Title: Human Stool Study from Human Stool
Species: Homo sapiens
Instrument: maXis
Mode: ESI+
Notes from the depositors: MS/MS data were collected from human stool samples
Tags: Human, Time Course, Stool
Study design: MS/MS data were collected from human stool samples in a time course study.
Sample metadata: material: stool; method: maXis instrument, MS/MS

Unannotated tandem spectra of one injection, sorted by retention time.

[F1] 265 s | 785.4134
# s (>40%)
785.416
# m (10-40%)
273.131,433.182,510.278
# w (<10%)
110.847,120.083,133.092,141.060,175.102,181.048,181.107,229.155,230.164,247.108,329.119,344.155,349.237,350.154,355.097,356.064,365.115,372.153,373.162,392.135,410.121,424.999,464.408,496.254,497.424,502.248,510.036,515.171,525.901,600.765,619.961,661.224

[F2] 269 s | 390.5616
# s (>40%)
110.073,120.081,129.102
# m (10-40%)
69.022,105.032,112.123,132.082,150.088,155.075,159.094,164.070,180.099,189.101,191.088,199.176,208.080,215.152,220.110,225.098,233.059,235.076,235.096,237.117,240.118,245.085,255.116,257.131,259.188,263.076,279.169,308.095,311.160,314.170,333.096,349.124,367.135

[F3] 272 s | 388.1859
# s (>40%)
120.083,133.065,191.071,388.186
# m (10-40%)
112.088,123.072,134.066,135.040,151.037,156.086,157.136,159.086,163.036,167.071,173.060,176.036,179.074,192.072,201.054,202.146,209.055,213.136,215.075,221.089,227.120,233.087,245.119,273.103,284.083,297.176,311.123,326.179,337.089,340.201,370.170,374.080

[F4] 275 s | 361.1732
# s (>40%)
220.133
# m (10-40%)
126.090,160.110,206.120,221.135,233.163,237.158,285.197,345.214,361.175
# w (<10%)
98.102,110.063,127.096,129.105,132.108,142.072,144.079,159.003,164.053,165.017,182.124,183.097,188.137,192.103,204.065,205.067,208.137,229.109,238.940,239.070,240.126,283.832,288.145,307.151,308.159,357.206

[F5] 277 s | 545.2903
# s (>40%)
120.081,136.077,421.209,545.289
# m (10-40%)
129.101,139.112,155.122,157.129,159.093,170.088,181.095,183.115,183.148,185.126,187.140,197.127,203.137,213.155,214.084,216.106,229.156,243.134,254.132,279.090,283.081,296.197,331.153,333.158,339.154,386.202,393.192,445.164,467.794,542.270,542.778,543.284

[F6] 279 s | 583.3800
# s (>40%)
171.112,187.108,284.197
# m (10-40%)
115.090,120.080,133.084,136.080,143.121,183.108,187.146,188.106,199.181,201.123,205.014,222.069,229.159,235.102,245.128,247.111,249.140,254.158,256.198,267.110,307.123,315.129,349.184,366.209,375.674,383.222,398.204,430.227,437.156,465.505,467.661,544.125,581.348

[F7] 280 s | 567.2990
# s (>40%)
567.296
# m (10-40%)
114.095,118.018,120.081,133.084,159.086,161.064,176.131,183.146,199.107,201.126,217.097,226.132,227.132,241.119,245.079,245.129,279.080,295.103,305.161,326.168,349.189,366.076,366.141,372.174,393.212,432.224,437.227,470.197,476.239,482.282,497.104,521.259,547.329,551.264,565.289

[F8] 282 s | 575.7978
# s (>40%)
104.050,132.100,143.117,189.065,189.123
# m (10-40%)
70.929,108.083,120.081,121.084,129.102,136.073,144.120,151.096,159.085,183.150,185.136,230.075,235.147,244.129,247.101,283.130,284.713,301.161,305.160,319.134,333.148,352.091,402.240,416.173,416.238,417.126,421.186,546.441,553.279,555.230,558.274

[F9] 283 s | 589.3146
# s (>40%)
589.309
# m (10-40%)
120.082,187.145,393.208,586.307,586.802
# w (<10%)
110.061,127.076,150.056,157.093,173.078,177.053,197.125,215.139,217.116,229.149,241.144,245.130,263.131,278.164,298.143,328.222,345.142,362.183,375.227,381.140,386.249,404.176,427.662,434.123,437.232,461.158,498.233,521.239,544.352,587.292

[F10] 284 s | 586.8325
# s (>40%)
112.051,130.082,133.086,136.076,143.118,155.076,165.075,175.093,177.115,195.081,200.145,233.154,238.037,243.109,249.127,261.134,263.132,277.089,284.194,305.162,318.084,343.166,344.136,369.079,371.163,393.206,395.182,404.163,404.256,404.736,413.250,435.218,459.205,481.269,564.294,567.342

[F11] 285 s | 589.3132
# s (>40%)
586.803,589.312
# m (10-40%)
120.081,129.102,133.087,136.073,155.070,177.112,182.075,197.130,217.102,227.173,229.152,235.114,239.152,244.131,261.134,263.090,263.137,284.126,302.310,349.184,437.233,481.263,491.170,491.205,564.810,586.312,587.322
# w (<10%)
137.065,199.183,221.088,227.029,241.163,267.146,431.039

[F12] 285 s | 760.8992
# s (>40%)
129.103,201.123,219.133,229.118
# m (10-40%)
118.087,120.085,121.082,145.098,155.065,155.117,173.092,173.127,174.095,189.086,200.142,214.122,215.138,270.103,272.165,290.173,301.152,330.168,344.151,359.158,372.193,427.187,466.754,498.223,571.806,580.814,581.286,587.272,602.331,693.362,702.354,716.405

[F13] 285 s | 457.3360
# s (>40%)
185.164,213.161
# m (10-40%)
94.965,101.075,101.101,120.081,129.104,138.033,143.115,155.075,156.091,170.057,180.095,183.147,185.053,189.082,199.181,207.127,214.158,215.163,227.175,230.148,231.119,245.185,250.132,277.107,285.082,285.726,310.939,315.084,349.708,352.166,386.141,417.236,434.206,443.178

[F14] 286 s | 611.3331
# s (>40%)
611.325
# m (10-40%)
120.082,129.101,133.085,143.116,155.074,217.103,243.169,286.154,303.173,319.174,343.163,344.170,345.180,470.265,486.258,608.314,608.820,609.327
# w (<10%)
126.051,137.065,139.074,146.119,165.052,177.113,180.102,197.145,221.130,243.118,303.086,327.202,349.183,393.210,440.198,468.255,484.236

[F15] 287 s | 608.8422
# s (>40%)
261.133,343.160,345.180,349.186,470.261,486.260
# m (10-40%)
113.060,117.096,129.100,132.097,136.077,177.110,189.059,189.101,197.051,223.162,268.158,312.199,319.156,344.174,346.179,347.165,357.111,358.190,393.212,407.135,437.232,445.500,468.246,471.266,482.220,487.265,525.289,547.282,582.811,606.386

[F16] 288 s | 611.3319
# s (>40%)
611.331
# m (10-40%)
133.086,343.166,344.170,345.180,349.183,437.231,470.261,486.263,608.315,608.814,609.321
# w (<10%)
120.082,129.102,137.064,155.068,159.091,177.107,201.120,261.136,287.144,287.167,299.139,315.177,330.177,343.200,346.181,350.189,358.228,371.235,375.194,393.218,471.277,481.271,538.184,586.302

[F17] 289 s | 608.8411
# s (>40%)
133.087,159.091,343.161,344.172,345.182,349.179,437.230,470.262,486.257
# m (10-40%)
120.081,129.103,143.122,155.070,187.103,195.120,197.123,201.118,217.100,233.072,235.121,243.121,246.097,255.120,261.131,293.051,303.173,305.152,334.176,375.218,393.209,436.181,481.257,485.252,525.801,586.285,586.830

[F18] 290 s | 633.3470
# s (>40%)
633.338
# m (10-40%)
113.058,131.072,133.086,343.163,437.232,441.081,630.830,631.331
# w (<10%)
110.076,111.041,129.104,130.063,136.077,144.076,155.070,175.128,177.110,207.094,217.104,229.147,233.165,287.152,306.162,349.185,388.993,397.214,418.053,419.230,450.161,484.231,521.934,522.251,586.296,609.307,630.328

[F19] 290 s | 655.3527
# s (>40%)
655.356
# m (10-40%)
129.104,133.086,136.074,156.069,226.117,233.113,263.143,301.152,323.178,324.076,341.667,349.183,357.175,414.897,437.234,481.262,589.305,652.349,652.846,653.341,653.833
# w (<10%)
134.096,187.104,235.099,248.037,329.188,391.148,402.668,420.137,447.218,511.029,521.266,557.862,576.752,579.328

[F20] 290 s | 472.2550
# s (>40%)
167.070,347.170,348.179
# m (10-40%)
110.075,116.079,129.104,134.095,159.086,163.099,182.095,201.125,202.125,206.119,208.105,209.107,220.113,235.073,236.131,250.910,258.137,268.184,287.070,301.167,308.774,313.169,314.215,326.654,329.154,333.135,350.189,356.064,375.130,390.166,431.143,467.301,472.254

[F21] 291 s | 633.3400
# s (>40%)
633.339
# m (10-40%)
111.047,630.831,631.326
# w (<10%)
133.083,137.060,155.071,173.093,177.114,177.149,213.082,217.107,221.138,243.130,286.147,288.145,301.123,303.165,305.156,331.165,336.116,344.172,349.180,355.204,374.250,387.143,392.171,393.209,437.236,481.263,490.188,493.266,511.132,565.266,616.310,630.326

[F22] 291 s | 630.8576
# s (>40%)
89.061,133.087,217.102,393.206,481.259
# m (10-40%)
104.056,113.061,120.083,177.112,178.112,185.161,187.145,194.078,219.118,229.158,230.167,243.126,245.125,296.141,331.178,349.182,359.156,367.238,420.230,423.218,433.150,437.231,445.217,482.259,484.255,485.259,497.188,547.279,590.297,598.372,614.320

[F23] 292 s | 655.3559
# s (>40%)
133.084,655.352
# m (10-40%)
129.098,137.059,155.067,174.093,177.111,199.097,203.106,215.144,217.105,229.159,239.115,242.155,243.142,251.111,256.151,279.134,298.686,299.092,308.124,334.173,371.268,371.693,375.205,396.288,398.213,455.130,486.254,492.286,500.541,568.040,631.318,652.340,652.899,653.345

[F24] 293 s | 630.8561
# s (>40%)
111.043,129.101,133.086,155.072,177.114,200.143,217.105,229.158,243.120,256.150,259.108,261.133,305.157,331.170,344.059,349.182,384.025,393.207,436.234,437.235,438.237,459.218,467.213,481.261,485.241,486.256,541.171,592.583
# m (10-40%)
95.056,169.096,171.038,213.083,238.123,400.194,540.209,560.242

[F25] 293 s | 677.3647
# s (>40%)
677.363
# m (10-40%)
120.080,133.087,198.124,226.150,230.076,235.107,261.138,301.128,321.120,341.220,347.152,349.185,375.210,411.168,437.222,438.243,510.678,525.294,674.355,675.060,675.361
# w (<10%)
148.035,203.114,215.136,219.103,302.142,313.146,379.108,448.669,449.065,541.643,569.330,611.326,619.315,643.354

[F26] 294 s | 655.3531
# s (>40%)
655.352
# m (10-40%)
133.086,652.342,652.847,653.344
# w (<10%)
129.105,136.075,155.066,159.092,177.111,178.122,201.120,205.069,229.152,240.090,244.128,261.129,262.137,285.095,294.165,301.117,315.177,325.112,347.177,349.182,352.173,376.201,383.181,389.102,393.211,407.158,437.230,441.226,461.226,481.253,653.840

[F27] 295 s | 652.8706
# s (>40%)
133.084,166.091,349.180,393.209,437.235,481.265
# m (10-40%)
109.031,136.076,159.085,181.084,199.816,211.120,217.106,229.156,261.134,265.129,277.099,283.105,284.131,301.120,305.153,305.191,307.165,313.186,315.142,317.151,323.098,331.175,350.188,379.834,385.192,394.213,419.224,457.124,498.536,521.270

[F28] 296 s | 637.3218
# s (>40%)
344.172,637.322
# m (10-40%)
343.164,345.175,469.255,512.237
# w (<10%)
120.082,229.158,271.142,285.161,329.153,330.162,346.174,468.248,469.330,470.258,471.269,513.237,633.838

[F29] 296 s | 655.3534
# s (>40%)
655.354
# m (10-40%)
133.085,393.205,437.236,652.341,652.849
# w (<10%)
120.085,155.068,155.086,177.110,210.088,215.138,228.128,233.070,243.087,244.128,256.141,260.102,282.079,288.142,303.135,305.163,331.174,373.106,374.706,438.239,465.214,481.261,482.200,521.271,525.284,544.240,549.271,570.300,653.346,653.846

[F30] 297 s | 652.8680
# s (>40%)
133.085,136.079,151.073,155.069,166.089,177.112,199.090,437.232,481.262,525.284
# m (10-40%)
88.055,137.059,172.103,187.109,221.139,235.120,242.186,251.129,255.146,287.150,303.135,327.196,332.126,349.178,375.201,419.218,443.086,450.244,451.025,502.663,526.287,569.334,574.976,628.820,630.826,635.334

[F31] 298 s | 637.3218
# s (>40%)
344.172
# m (10-40%)
343.164,345.176,469.255,512.236,637.320
# w (<10%)
120.082,129.101,136.077,159.097,167.094,182.083,195.115,229.159,243.152,271.143,272.147,285.068,321.135,329.150,339.193,343.246,344.230,346.177,357.129,369.205,397.229,402.220,437.231,470.260,494.233,510.208,513.239,524.751,633.852,635.294

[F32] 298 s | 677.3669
# s (>40%)
677.364
# m (10-40%)
133.087,674.352,674.853,675.360
# w (<10%)
126.054,136.074,177.111,199.091,201.123,217.101,221.142,233.145,256.137,261.131,305.160,308.057,320.040,321.118,329.208,349.188,375.204,393.207,463.256,481.258,482.255,505.204,525.278,532.298,569.295,570.148,575.834,609.304,652.340,663.663,675.866

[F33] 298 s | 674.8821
# s (>40%)
133.086,137.060,155.070,175.093,177.112,215.137,217.106,229.154,253.119,261.128,287.155,305.156,309.158,331.177,349.175,350.181,362.136,371.176,393.207,419.224,435.217,437.233,481.260,525.290,609.322,652.311
# m (10-40%)
120.083,167.081,233.060,245.129,311.143,330.143,438.231,483.268,608.962,610.316

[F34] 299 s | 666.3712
# s (>40%)
133.088,177.110,217.109,331.182,622.034
# m (10-40%)
110.071,120.079,129.123,136.076,155.071,189.081,195.094,200.142,205.080,212.099,232.100,239.151,261.133,261.167,265.164,333.212,342.199,371.167,375.209,385.176,393.209,419.217,437.239,466.242,481.256,525.287,544.273,569.313,595.256,653.343,664.362

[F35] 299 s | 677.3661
# s (>40%)
677.363
# m (10-40%)
133.086,674.349,674.860,675.359
# w (<10%)
113.061,120.081,129.105,131.070,137.059,138.062,141.100,155.066,159.090,167.061,177.111,199.096,200.104,217.086,229.152,243.177,261.130,301.167,331.171,349.185,362.161,389.137,393.209,394.194,437.236,439.236,481.268,525.279,622.496,657.357,675.846

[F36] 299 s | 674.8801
# s (>40%)
133.086,141.065,166.092,243.123,261.128,287.147,349.185,393.208,437.232,481.259
# m (10-40%)
129.103,143.118,153.084,177.114,181.091,185.131,195.118,215.139,217.104,221.136,229.150,249.152,285.131,305.153,306.153,359.820,391.112,463.265,476.188,482.266,503.243,521.256,525.286,548.263,609.312,652.348

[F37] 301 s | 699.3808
# s (>40%)
699.376
# m (10-40%)
133.086,696.367,697.383
# w (<10%)
111.047,129.105,131.070,134.088,136.074,155.073,159.093,177.113,181.090,207.107,216.097,217.102,243.116,244.121,277.094,280.126,305.155,349.185,351.191,361.188,375.199,377.107,437.237,442.216,481.263,503.230,525.291,553.251,553.310,569.318,696.871,697.872

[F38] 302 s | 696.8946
# s (>40%)
133.085
# m (10-40%)
95.053,120.078,136.074,137.057,155.070,177.111,187.079,194.082,199.091,201.119,217.106,230.058,251.110,261.130,263.139,287.144,305.156,349.179,371.174,375.205,393.209,394.212,403.261,430.212,437.235,481.253,482.258,510.255,516.258,525.293,526.283,569.314,593.324,613.362,645.306

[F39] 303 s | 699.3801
# s (>40%)
699.377
# m (10-40%)
133.086,177.113
# w (<10%)
89.061,113.059,129.102,134.090,136.074,149.060,155.072,168.102,175.097,199.101,217.097,219.123,229.050,229.158,261.132,261.157,287.150,294.178,349.186,367.212,393.211,400.126,419.242,436.849,437.230,481.263,525.284,570.315,642.391,696.372,696.872,697.367,697.873

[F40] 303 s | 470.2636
# s (>40%)
345.179
# m (10-40%)
123.063,126.093,153.077,166.087,180.098,199.179,210.114,227.174,229.049,233.067,245.190,303.175,344.175,346.181,393.214,470.263
# w (<10%)
120.081,141.107,148.082,150.090,153.103,164.097,166.117,182.074,185.102,187.105,198.130,200.128,205.094,232.161,251.082,269.102,343.164,437.229,468.285
